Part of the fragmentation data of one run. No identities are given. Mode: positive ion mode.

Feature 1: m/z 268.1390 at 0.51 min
m/z: 136.0620, 137.9973, 192.9861, 193.9873, 202.9706, 203.9719, 220.9813, 221.9826, 244.9988
norm. int.: 3, 3, 5, 11, 7, 21, 33, 100, 7

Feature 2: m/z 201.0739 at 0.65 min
m/z: 80.9485, 81.0704, 82.9455, 86.0970, 95.0859, 118.8809, 140.1071, 165.0910, 186.0346, 186.0999, 201.0734
norm. int.: 23, 1, 25, 2, 1, 2, 1, 1, 1, 3, 100

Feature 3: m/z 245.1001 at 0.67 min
m/z: 80.9485, 82.9455, 86.0967, 86.9933, 100.0250, 105.0037, 110.0090, 120.0809, 128.0194, 129.0369, 146.0298, 146.0805, 180.9149, 180.9601, 180.9816, 186.1005, 186.1272, 187.0572, 198.9261, 216.9365, 217.1337, 221.9421, 221.9777, 226.8908, 230.0893, 234.9450, 239.9525, 245.0987
norm. int.: 33, 15, 1, 2, 2, 3, 4, 1, 20, 1, 2, 1, 1, 2, 1, 3, 1, 1, 31, 20, 1, 26, 1, 3, 2, 1, 4, 100

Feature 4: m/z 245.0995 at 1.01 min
m/z: 83.0496, 84.0814, 86.0606, 86.0972, 93.0704, 95.0496, 98.0606, 99.0443, 109.0651, 111.0446, 113.0602, 116.0707, 120.0811, 121.0653, 123.0806, 125.0599, 132.0657, 144.0657, 146.0810, 146.1175, 149.0963, 181.0972, 197.1282, 203.1033, 221.9315, 227.0842, 245.0998
norm. int.: 1, 1, 1, 2, 1, 1, 1, 1, 1, 1, 1, 1, 2, 1, 1, 1, 1, 1, 1, 1, 1, 1, 1, 1, 1, 1, 100

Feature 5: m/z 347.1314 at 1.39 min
m/z: 80.9483, 83.0495, 86.0969, 95.0495, 97.0649, 109.0650, 110.0601, 120.0809, 121.1012, 125.0596, 129.0550, 139.0394, 142.0858, 143.0856, 164.0714, 165.0903, 169.0479, 187.0574, 201.0728, 215.0877, 242.0731, 315.0678, 315.1040, 315.1545, 329.0752, 329.1114, 329.1808, 347.1295
norm. int.: 2, 2, 1, 1, 1, 1, 2, 1, 1, 1, 1, 1, 2, 1, 1, 1, 1, 2, 3, 1, 1, 2, 3, 2, 1, 2, 1, 100

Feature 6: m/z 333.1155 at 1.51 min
m/z: 81.0703, 83.0497, 85.0289, 93.0706, 98.0608, 99.0446, 105.0701, 109.1016, 110.0600, 111.0444, 111.0809, 128.0710, 129.0551, 130.0865, 145.1011, 161.0968, 171.1952, 187.0582, 201.0742, 283.1299, 287.1302, 289.1188, 301.0891, 301.1412, 315.1001, 315.1322, 315.1684, 333.1149
norm. int.: 1, 2, 1, 1, 1, 1, 1, 1, 1, 3, 1, 3, 2, 1, 1, 1, 1, 4, 1, 2, 1, 1, 2, 1, 2, 2, 2, 100

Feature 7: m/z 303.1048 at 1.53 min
m/z: 79.0550, 81.0706, 84.0814, 85.0289, 86.0970, 95.0498, 95.0867, 105.0701, 109.0656, 110.0607, 123.0808, 130.0870, 133.1021, 135.0805, 147.0807, 152.0704, 159.1171, 161.0969, 167.0821, 179.0713, 208.0973, 209.0924, 243.1356, 259.1439, 271.0781, 285.0932, 285.1226, 303.1048
norm. int.: 1, 1, 2, 2, 1, 2, 1, 2, 1, 1, 2, 1, 1, 2, 1, 1, 2, 1, 2, 2, 1, 1, 2, 2, 1, 1, 2, 100

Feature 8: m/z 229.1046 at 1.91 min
m/z: 81.0706, 83.0498, 86.0970, 87.0448, 93.0704, 95.0496, 95.0858, 97.0654, 99.0448, 105.0705, 107.0860, 109.0649, 109.1018, 111.0444, 113.0602, 116.0709, 119.0861, 123.0807, 135.0809, 137.0602, 137.0967, 151.0760, 155.0706, 165.0914, 171.0626, 181.0971, 193.0868, 229.1051
norm. int.: 3, 3, 4, 3, 3, 5, 4, 3, 3, 3, 4, 6, 3, 4, 3, 7, 4, 6, 3, 4, 4, 4, 3, 3, 7, 5, 3, 100

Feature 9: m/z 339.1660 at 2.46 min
m/z: 83.0497, 86.0969, 99.0445, 137.0710, 147.0803, 153.0654, 154.0972, 164.0819, 197.0564, 209.0558, 226.0823, 229.0871, 232.0970, 236.0660, 249.1718, 267.1814, 275.0981, 275.1358, 277.1663, 293.1111, 293.1630, 294.1370, 295.1765, 303.1315, 321.1060, 321.1486, 322.1321, 339.1641
norm. int.: 2, 2, 2, 5, 2, 5, 5, 3, 3, 8, 49, 2, 2, 3, 5, 10, 2, 2, 14, 3, 3, 2, 2, 2, 7, 12, 6, 100

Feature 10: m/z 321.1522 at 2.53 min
m/z: 85.0654, 275.1345, 289.1181, 303.1410, 321.1488
norm. int.: 4, 2, 4, 100, 80

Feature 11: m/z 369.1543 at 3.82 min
m/z: 109.0652, 123.0807, 143.0858, 157.1007, 161.0962, 171.1166, 173.0964, 189.0909, 199.1114, 201.0904, 213.0916, 215.1068, 217.0852, 217.1217, 231.1002, 241.1231, 245.1168, 259.1326, 287.1284, 305.1022, 305.1401, 315.1231, 333.1357, 334.1318, 351.1471, 351.2343, 352.1429, 369.1535
norm. int.: 36, 32, 32, 30, 38, 35, 43, 34, 29, 30, 31, 34, 33, 30, 32, 33, 46, 30, 56, 38, 48, 40, 65, 44, 76, 47, 64, 100

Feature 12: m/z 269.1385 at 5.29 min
m/z: 81.0705, 85.0290, 93.0704, 95.0496, 95.0860, 97.0653, 105.0703, 107.0859, 109.0652, 119.0859, 121.0650, 121.1014, 123.0807, 125.0599, 135.0805, 145.1012, 149.0961, 153.0910, 163.1118, 165.0911, 169.0860, 191.1070, 205.1228, 209.1169, 223.9891, 233.1171, 251.1268, 269.1373
norm. int.: 34, 35, 34, 33, 33, 100, 37, 61, 84, 37, 35, 49, 94, 52, 46, 44, 45, 49, 47, 82, 83, 75, 57, 49, 87, 58, 97, 88

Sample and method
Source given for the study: environmental samples
Acquired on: Q Exactive
Sample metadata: extract: PPL solid-phase extraction; material: seawater dissolved organic matter; method: positive mode
Study: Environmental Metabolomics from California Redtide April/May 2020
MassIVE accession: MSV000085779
